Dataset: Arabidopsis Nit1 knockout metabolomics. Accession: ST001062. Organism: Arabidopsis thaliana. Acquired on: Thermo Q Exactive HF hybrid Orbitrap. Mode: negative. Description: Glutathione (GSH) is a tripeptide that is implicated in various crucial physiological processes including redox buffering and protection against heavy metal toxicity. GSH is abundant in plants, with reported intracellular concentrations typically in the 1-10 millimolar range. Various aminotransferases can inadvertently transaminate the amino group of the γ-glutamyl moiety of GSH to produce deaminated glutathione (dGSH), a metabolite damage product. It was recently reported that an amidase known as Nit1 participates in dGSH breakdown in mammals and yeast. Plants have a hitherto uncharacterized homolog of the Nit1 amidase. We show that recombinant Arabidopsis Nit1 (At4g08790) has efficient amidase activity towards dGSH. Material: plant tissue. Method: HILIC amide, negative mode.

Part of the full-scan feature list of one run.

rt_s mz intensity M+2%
86 99.0075 6.2e5 -
86 116.9274 5.7e5 -
86 112.9868 5.1e5 -
86 279.0107 3.5e5 -
87 98.0235 8.7e5 -
87 251.9917 4.9e5 34
87 277.1228 4.2e5 -
87 216.0146 4.1e5 -
87 187.8604 4.0e5 -
87 219.0772 3.6e5 -
87 189.8574 2.7e5 -
87 340.1186 2.6e5 -
87 205.0614 2.3e6 1
87 239.0308 1.0e6 -
87 398.0917 4.9e5 -
87 302.0268 4.0e5 -
87 165.0219 3.8e5 -
87 313.0998 3.0e5 -
88 160.8411 7.4e5 95
88 236.0046 3.8e5 -
88 434.0685 2.9e5 33
88 133.0132 2.3e5 -
88 128.0342 2.3e6 -
88 255.8222 6.6e5 -
88 257.8192 6.5e5 -
88 208.9854 6.0e5 -
88 256.9893 6.0e5 38
88 134.8936 4.1e5 -
88 99.0075 3.7e5 -
88 417.0597 3.2e5 31
88 153.8676 2.4e5 -
88 164.8352 2.4e5 -
88 146.9649 2.4e5 -
88 259.8163 2.3e5 -
88 210.9825 1.8e5 -
88 100.9324 2.5e6 -
88 388.3436 5.0e5 -
88 101.9325 2.9e5 -
88 226.9962 2.3e5 -
89 144.9224 7.4e5 -
89 84.9500 5.9e5 -
90 115.9195 6.7e5 -
90 144.0445 5.0e5 -
90 117.0545 1.0e6 -
90 137.0233 8.8e5 -
90 178.0358 8.5e5 10
90 155.0341 6.8e5 -
90 132.8668 5.0e5 -
90 157.0497 4.6e5 -
90 138.0550 3.1e5 -
90 111.0440 2.4e5 -
90 119.9458 2.1e5 -
90 220.0612 2.0e5 -
91 165.0184 5.1e5 -
92 144.0445 1.0e6 -
92 173.0196 5.6e5 -
92 173.0811 4.7e5 -
92 97.0647 2.0e5 -
92 226.9784 1.9e5 -
93 191.0013 1.5e6 5
93 143.0339 2.2e5 -
93 137.0233 1.6e6 -
93 99.0439 2.9e5 -
94 145.0496 2.3e6 -
94 71.0125 1.2e6 -
94 100.0027 2.7e5 -
95 115.0389 3.7e5 -
95 442.0929 2.4e5 -
96 197.8074 1.3e6 -
96 195.8103 1.0e6 -
96 425.1029 9.0e5 -
96 83.0238 6.6e5 -
96 199.8045 6.0e5 -
96 415.0741 4.7e5 33
96 463.0589 3.5e5 26
96 169.0399 2.7e5 -
96 235.0207 2.7e5 -
96 264.0186 1.8e5 -
96 61.9871 2.7e6 -
96 72.9918 2.1e6 -
96 100.0028 1.5e6 -
96 172.0244 4.5e5 -
96 347.9800 2.1e5 -
96 124.9903 1.8e5 -
97 255.9866 2.2e5 -
98 184.0609 7.2e5 -
98 127.0026 6.3e5 -
98 283.9817 6.1e5 30
98 188.8969 5.9e5 -
98 186.1129 5.0e5 -
98 190.8939 3.7e5 -
98 99.0075 2.9e5 -
98 204.8710 2.8e5 -
98 167.9309 2.5e5 -
98 89.0231 5.0e5 -
98 169.8332 3.7e5 -
98 167.8359 3.3e5 -
98 206.8681 2.3e5 -
98 256.9707 2.1e5 -
99 98.9056 6.5e5 -
99 196.0246 3.3e5 -
99 171.8307 1.8e5 -
99 171.0113 1.8e5 -
99 61.9870 2.6e6 -
99 136.8619 1.8e6 -
99 388.0444 8.4e5 30
99 232.7637 7.9e5 -
99 350.0884 6.8e5 -
99 155.8732 6.2e5 -
99 234.7613 5.6e5 -
99 340.0595 5.3e5 37
99 180.9228 5.2e5 -
99 230.7661 4.9e5 -
99 244.0615 4.4e5 -
99 108.9344 3.9e5 -
99 367.0785 3.7e5 -
99 123.9009 3.6e5 -
99 157.8712 3.5e5 -
99 223.7980 3.5e5 -
99 182.9206 3.3e5 -
99 304.0829 3.1e5 -
99 138.8591 2.4e5 -
99 221.8002 2.1e5 -
99 236.7589 2.0e5 -
99 110.9326 1.9e5 -
99 100.9038 1.9e5 -
99 180.8519 1.8e5 -
100 137.0346 2.0e6 -
101 103.0389 2.3e6 -
101 159.0654 8.8e5 -
101 368.0812 8.0e5 -
101 73.0282 2.5e5 -
101 190.0503 2.1e5 -
102 91.0024 1.7e6 -
102 237.0615 2.0e5 -
103 404.0393 6.4e5 34
103 93.0446 3.5e5 -
103 202.0504 2.6e5 -
103 380.0990 2.3e5 -
103 207.0506 2.1e5 -
103 370.0699 2.1e5 30
103 276.0878 2.0e5 -
103 320.0777 1.8e6 2
103 260.0566 9.6e5 -
103 71.0125 7.5e5 -
103 356.0546 5.8e5 26
103 383.0735 5.5e5 5
104 99.0075 3.5e5 -
105 82.9529 1.2e6 -
105 165.0549 1.8e5 -
105 124.9903 3.5e5 -
105 179.0342 2.7e5 -
105 323.0177 1.9e5 -
106 100.9324 1.8e6 -
106 323.1349 6.8e5 -
106 103.0389 6.7e5 -
106 116.9274 4.8e5 -
106 112.9845 4.7e5 -
106 255.8222 4.1e5 -
106 99.0075 4.0e5 -
106 173.0448 2.3e5 -
106 551.1778 5.0e5 6
106 313.1064 2.5e5 28
106 389.1246 2.1e5 -
108 223.0358 5.7e5 -
108 124.9903 4.2e5 -
108 168.9901 4.0e5 -
108 191.0014 2.5e5 -
108 340.0896 1.2e6 9
108 127.0026 6.2e5 -
108 193.0171 5.1e5 -
108 99.0075 4.2e5 -
108 90.9847 2.4e5 -
109 257.8193 4.0e5 -
109 142.9976 5.0e5 -
109 124.9903 4.1e5 -
109 171.0655 2.4e5 -
110 160.8411 5.7e5 -
110 208.9854 5.4e5 -
110 226.9962 2.0e5 -
111 99.0075 4.4e5 -
111 345.0465 3.8e5 -
111 403.0440 2.6e5 -
111 591.1730 2.5e5 -
111 241.0120 1.8e5 -
112 145.0496 3.4e5 -
112 128.9585 3.2e5 -
112 121.0284 2.0e5 -
112 160.8411 5.7e5 -
112 166.0501 5.3e5 -
112 165.0184 5.0e5 -
112 190.0503 1.9e5 -
113 110.9746 7.6e5 -
113 376.0663 3.2e5 36
113 127.0026 5.5e5 -
113 112.9853 4.3e5 -
114 361.0555 1.4e6 38
114 183.0059 8.6e5 33
114 195.0329 5.3e5 4
114 114.9848 2.7e5 -
114 129.0182 1.9e6 -
114 325.0787 1.1e6 9
114 147.0289 1.1e6 -
114 309.1194 4.4e5 -
114 147.0475 3.8e5 -
114 119.9458 2.0e5 -
115 187.8603 8.4e5 -
115 189.8574 6.0e5 -
115 132.8668 1.3e6 -
115 134.8641 9.6e5 -
115 403.0853 8.4e5 9
115 110.9746 3.8e5 -
116 214.8796 1.8e6 30
116 168.8862 2.5e5 -
116 91.0024 1.7e6 -
117 100.9324 1.2e6 -
117 221.8743 3.1e5 -
117 223.8721 2.2e5 -
117 193.0348 2.0e6 -
117 210.0251 1.5e6 -
117 364.1153 1.5e6 -
117 301.1195 7.0e5 -
117 248.9218 5.3e5 -
117 852.2589 4.4e5 18
117 134.8936 4.4e5 -
117 444.0785 4.1e5 -
117 430.0628 4.1e5 -
117 324.0574 3.5e5 -
117 294.0469 2.4e5 -
118 62.9840 6.4e5 -
118 448.1826 4.3e5 -
118 371.0594 2.3e5 -
120 128.0342 1.9e6 -
120 236.0047 8.3e5 -
120 367.0784 4.5e5 -
120 191.0191 2.3e5 -
120 383.0736 2.1e5 -
120 463.1464 1.9e6 -
120 385.0749 5.1e5 -
120 815.5000 3.2e5 -
120 247.8923 2.1e5 -
122 165.0396 3.9e5 -
123 442.0929 1.0e6 -
123 360.0941 4.8e5 -
123 145.0496 4.3e5 -
123 431.0770 3.7e5 -
123 299.8925 2.7e5 -
123 161.9127 2.6e6 -
123 432.1877 2.5e6 -
123 374.0588 5.0e5 -
123 369.0942 4.3e5 -
123 362.0732 3.3e5 -
123 464.1774 2.0e5 -
124 163.8812 2.7e5 -
124 61.4010 2.6e5 -
124 61.7254 2.0e5 -
125 248.8936 2.1e6 -
125 161.8837 9.9e5 -
125 155.8732 2.9e5 -
125 62.5814 2.5e5 -
125 250.8918 9.6e5 -
125 151.0061 2.6e5 -
126 430.1721 1.1e6 -
126 408.1514 9.1e5 -
126 415.0997 8.6e5 -
126 254.0154 6.1e5 -
126 322.0417 5.3e5 -
126 62.3980 3.6e5 -
126 502.1572 2.1e5 -
126 310.0420 2.1e5 -
126 260.8976 1.9e5 -
126 306.0105 1.8e5 -
128 265.9121 1.1e6 -
128 327.0142 5.6e5 -
128 350.0368 4.3e5 -
128 340.0896 2.3e5 -
129 239.0923 5.5e5 -
129 112.0456 3.0e5 -
129 99.0075 2.8e5 -
129 173.9254 2.7e5 -
130 346.0781 1.6e6 -
130 431.1924 7.5e5 -
130 282.9023 5.0e5 -
130 231.9433 2.9e5 -
131 242.8992 2.6e5 -
131 147.0289 1.6e6 -
132 383.0737 9.7e5 -
132 84.0078 7.7e5 -
132 640.1530 6.2e5 -
132 577.1570 4.3e5 -
132 444.0789 4.1e5 -
132 359.0780 4.0e5 -
132 62.5860 1.1e6 -
132 61.3956 8.7e5 -
134 159.8859 1.8e6 -
134 89.0231 2.7e5 -
135 61.3967 7.2e5 -
136 188.9033 1.3e6 -
136 265.9122 1.2e6 -
136 240.9020 9.2e5 -
136 420.1517 8.8e5 -
136 61.5802 8.2e5 -
136 241.9110 7.7e5 -
136 282.9025 7.1e5 -
136 175.0241 5.6e5 -
136 446.1672 4.6e5 -
136 461.0881 4.5e5 -
136 403.0853 4.4e5 -
136 164.9371 3.8e5 -
136 99.0076 3.2e5 -
136 191.0191 2.0e5 -
136 126.0186 2.0e5 -
136 237.0363 2.0e6 -
136 442.0930 1.8e6 -
136 87.0075 1.7e6 -
136 448.1102 1.3e6 -
136 431.0772 8.1e5 -
136 62.3973 7.6e5 -
136 236.0047 5.8e5 -
136 103.9190 4.9e5 -
136 283.0244 4.4e5 -
137 213.9162 4.4e5 -
138 159.9182 3.4e5 -
139 415.0820 1.7e6 -
139 396.1050 1.5e6 -
139 162.9129 6.2e5 -
139 443.0951 5.2e5 -
139 414.0778 3.8e5 -
139 349.0866 2.1e5 -
140 388.0746 1.1e6 -
140 445.0929 4.7e5 -
141 413.0859 1.7e6 -
142 241.9110 6.4e5 -
143 241.8916 2.1e5 -
144 62.5873 1.3e6 -
144 62.3877 2.2e5 -
145 231.9432 2.0e5 -
145 241.9105 1.4e6 -
145 265.9122 1.2e6 -
145 269.9067 1.1e6 -
145 406.0993 1.0e6 -
145 448.1092 8.3e5 -
145 200.0194 6.6e5 -
145 162.9128 5.1e5 -
145 115.9195 4.6e5 -
145 175.0240 4.5e5 -
145 446.1667 3.8e5 -
145 263.0159 1.8e6 -
145 213.9161 8.3e5 -
145 182.0451 7.1e5 -
145 116.9273 5.3e5 -
145 303.8871 2.8e5 -
145 149.9121 2.0e5 -
146 61.4203 2.0e5 -
147 480.1363 1.8e6 -
147 62.5875 1.4e6 -
147 432.1875 5.2e5 -
147 173.0084 5.1e5 -
147 191.0193 1.9e5 -
148 432.1544 2.1e5 -
150 461.0877 1.3e6 -
151 149.9121 2.4e5 -
153 124.9829 2.3e6 -
153 346.0784 4.5e5 -
153 431.0769 1.1e6 -
153 286.8968 5.9e5 -
154 103.9190 5.9e5 -
155 195.0518 7.0e5 -
155 100.9324 6.9e5 -
155 269.9066 1.8e6 -
155 116.9273 8.9e5 -
155 254.0153 4.2e5 -
156 265.9120 1.2e6 -
156 149.9120 5.5e5 -
156 110.9744 4.4e5 -
156 61.5902 2.7e5 -
157 387.0868 7.2e5 -
157 62.5615 2.4e5 -
157 159.9181 2.2e5 -
158 61.4203 2.7e5 -
159 62.5877 1.5e6 -
159 446.1666 9.4e5 -
159 283.0244 6.3e5 -
159 247.8922 5.2e5 -
159 62.3875 3.0e5 -
160 265.9119 1.3e6 -
160 200.0195 6.4e5 -
160 254.0154 5.0e5 -
161 263.0159 1.8e6 -
161 303.8868 7.8e5 -
161 282.9022 6.4e5 -
161 173.0084 5.1e5 -
161 335.0735 3.0e5 -
161 182.0451 2.6e5 -
163 61.3950 1.8e6 -
164 103.9190 8.1e5 -
164 164.9372 3.2e5 -
165 149.9121 3.1e5 -
165 242.8994 3.0e5 -
167 303.8870 6.3e5 -
